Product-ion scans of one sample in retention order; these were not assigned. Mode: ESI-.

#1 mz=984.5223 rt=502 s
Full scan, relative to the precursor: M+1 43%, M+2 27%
Peak m/z     rel_int
112.9842     9999
359.3242     6352
122.8894     5698
173.0195     5463
350.4161     5327
80.0716      5317

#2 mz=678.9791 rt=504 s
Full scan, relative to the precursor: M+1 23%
Peak m/z     rel_int
166.9919     9999
302.2420     2262
60.9989      2226
314.9853     1684
678.9795     1371
452.7715     847
650.4790     839

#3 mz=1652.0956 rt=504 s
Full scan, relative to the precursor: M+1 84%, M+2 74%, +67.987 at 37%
Peak m/z     rel_int
303.2327     9999
277.2178     5961
279.2324     3791
788.5376     2834
188.9655     1941
200.1912     1885
550.9724     1727
205.1099     1697
136.6221     1410

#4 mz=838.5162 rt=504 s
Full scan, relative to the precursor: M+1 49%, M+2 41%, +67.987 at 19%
Peak m/z     rel_int
303.2300     9999
60.9909      8583
715.2039     5331
277.2194     5107
550.8154     5004
94.0996      4775
551.4990     4746
85.9284      4545
361.3571     4521

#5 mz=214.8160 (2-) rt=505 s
Peak m/z     rel_int
194.9873     9999
166.9918     6045
218.9508     2702
128.9944     2243
195.0056     2236
175.0005     1704
75.0679      1387
52.7499      1354
60.6411      1307
132.8285     1300

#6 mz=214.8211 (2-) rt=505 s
Peak m/z     rel_int
194.9873     9999
166.9926     6600
60.9999      2225
128.9952     2066
195.0057     1929
116.9947     1795
167.0095     1560
175.0013     1517
195.0261     1341
164.9945     1325

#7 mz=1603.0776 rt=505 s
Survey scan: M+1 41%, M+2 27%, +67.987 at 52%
Peak m/z     rel_int
302.1894     9999
279.2326     4270
979.2853     3388
1060.8287    3008

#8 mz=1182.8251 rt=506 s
Peak m/z     rel_int
217.3032     9999
190.3741     3420
95.5738      3254
141.8809     3181
138.9915     3049
93.2370      2888
118.8639     2844
98.1380      2842
241.3545     2754
150.7466     2676

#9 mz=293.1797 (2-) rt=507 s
Peak m/z     rel_int
293.1793     9999
96.9590      4931
193.1597     633
252.9892     445
272.9961     384
229.0286     236
60.9924      231
249.1857     216
92.9944      214
242.9865     179

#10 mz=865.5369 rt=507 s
Peak m/z     rel_int
61.9873      9999
834.9909     3112
270.1072     2752
61.9517      2747
213.0145     2742
490.9562     2526

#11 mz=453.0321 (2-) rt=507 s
Peak m/z     rel_int
453.0349     9999
213.0140     4426
215.5658     3933
143.0101     2147
215.5918     1341
302.1928     1288
60.8284      1255
199.9364     825
457.1562     809
226.3453     797

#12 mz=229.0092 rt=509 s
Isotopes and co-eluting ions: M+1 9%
Peak m/z     rel_int
229.0090     9999

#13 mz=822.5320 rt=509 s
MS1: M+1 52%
Peak m/z     rel_int
227.2016     9999
279.2325     4758
327.2315     3884
60.9928      2474
303.2374     2025
283.2444     2024
331.2636     1925
593.5436     1754
324.1213     1722
500.1846     1719

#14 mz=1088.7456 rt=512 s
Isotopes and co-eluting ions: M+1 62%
Peak m/z     rel_int
197.1293     9999
155.0819     8920
143.1179     8305
234.8389     4343
169.0961     4226
115.0874     4143
893.6066     4033
101.0707     3823
186.1244     3808
256.2025     3757

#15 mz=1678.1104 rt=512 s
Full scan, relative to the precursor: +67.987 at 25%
Peak m/z     rel_int
279.2332     9999
303.2327     7553
277.2168     3440
764.5210     2057
327.2324     1808
1076.5104    936
838.5248     926
317.8452     815
245.3208     788
703.4182     788

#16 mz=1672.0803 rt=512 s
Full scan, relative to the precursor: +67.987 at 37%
Peak m/z     rel_int
302.2375     9999
279.2343     4692
713.1771     4155
277.2171     3381
167.5675     3257
1065.5334    3171
803.4804     2654
494.2287     2527
174.7370     2485
277.4482     2466

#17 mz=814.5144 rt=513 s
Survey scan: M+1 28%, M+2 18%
Peak m/z     rel_int
279.2323     9999
277.2176     3217
60.9937      3205
601.1873     1913
295.9314     1850
264.9798     1739
68.9072      1648
148.8551     1605
806.4453     1598
305.2227     1571

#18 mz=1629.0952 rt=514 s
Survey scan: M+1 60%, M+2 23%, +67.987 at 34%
Peak m/z     rel_int
279.2332     9999
253.2169     3481
277.2183     3320
327.2326     2225
280.2373     1920
254.2196     917
278.2222     833
303.2342     779
765.5226     702
1541.0164    702

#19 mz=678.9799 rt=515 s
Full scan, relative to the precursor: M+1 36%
Peak m/z     rel_int
166.9921     9999
217.9435     3423
314.9889     1601
651.3737     1110
533.3749     1012
447.0831     929

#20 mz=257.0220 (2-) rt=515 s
Peak m/z     rel_int
257.0246     9999
213.0140     8363
216.9897     2120
236.9972     1293
228.9891     770
60.9984      740
210.9492     632
174.8374     626
51.2578      584
57.2352      549

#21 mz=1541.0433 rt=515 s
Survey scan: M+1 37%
Peak m/z     rel_int
303.2336     9999
277.2172     6757
304.2378     2612
713.0635     2414
1413.3838    2075
1073.0674    1930
623.9928     1871
134.6609     1870
226.3521     1849
827.2784     1732

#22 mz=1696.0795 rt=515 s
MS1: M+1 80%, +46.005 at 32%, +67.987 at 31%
Peak m/z     rel_int
713.1376     9999
1258.1365    9906
265.9538     9047
171.6857     8232
316.7007     8168
285.6891     8056
228.9190     8002
680.4182     7909
209.5332     7655
213.7283     7070

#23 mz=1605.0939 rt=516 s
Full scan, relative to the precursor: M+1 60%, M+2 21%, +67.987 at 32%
Peak m/z     rel_int
279.2331     9999
277.2174     2959
280.2365     2051
764.5213     1305
765.5226     607
279.2675     528
168.0422     401
278.2217     367
269.0049     324
228.6371     289

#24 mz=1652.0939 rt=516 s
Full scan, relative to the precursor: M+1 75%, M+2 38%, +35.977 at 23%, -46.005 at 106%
Peak m/z     rel_int
253.2167     9999
327.2343     6879
788.5264     3430
283.2439     2344
541.8122     1708
882.3931     1581
747.8510     1560
1099.5013    1553
703.9245     1538
251.5942     1409

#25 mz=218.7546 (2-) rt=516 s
Peak m/z     rel_int
198.9814     9999
198.9996     9072
178.9924     6224
170.9866     5460
190.9915     3778
154.9919     3738
60.6456      2173
71.8319      2117
188.5392     1994
55.2797      1972

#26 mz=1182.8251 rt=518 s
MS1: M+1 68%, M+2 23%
Peak m/z     rel_int
215.0674     9999
215.0936     9125
1031.3512    3696
155.0818     3613
933.8829     2981
1182.8192    2949
275.7448     2783
133.8472     2418
389.9290     2387
119.0005     2225

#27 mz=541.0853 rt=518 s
Peak m/z     rel_int
497.0954     9999
213.0140     9052
195.0227     1307
60.9960      1124
60.9932      944
489.3134     820

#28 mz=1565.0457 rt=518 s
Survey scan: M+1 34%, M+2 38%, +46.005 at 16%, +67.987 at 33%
Peak m/z     rel_int
303.2334     9999
277.2163     5053
301.2178     2435
304.2360     2337
711.9037     1667
278.2227     1617
567.7279     1261
1221.3865    1205
310.8706     1141
123.2314     1083

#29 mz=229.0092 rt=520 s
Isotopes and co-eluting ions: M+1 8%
Peak m/z     rel_int
229.0092     9999

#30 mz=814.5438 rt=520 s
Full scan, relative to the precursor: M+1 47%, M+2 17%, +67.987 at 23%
Peak m/z     rel_int
279.2331     9999
327.2336     937
60.9935      926
302.2396     887
78.9579      844
168.0420     681
277.2179     608
283.2440     411
61.9466      386
77.0013      373

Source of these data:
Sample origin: Mus musculus
Mass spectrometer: Thermo Q Exactive HF-X Orbitrap
Extract: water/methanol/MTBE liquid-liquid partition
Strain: C57BL/6J
Method: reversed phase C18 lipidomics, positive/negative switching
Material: liver
Genotype: wild type
This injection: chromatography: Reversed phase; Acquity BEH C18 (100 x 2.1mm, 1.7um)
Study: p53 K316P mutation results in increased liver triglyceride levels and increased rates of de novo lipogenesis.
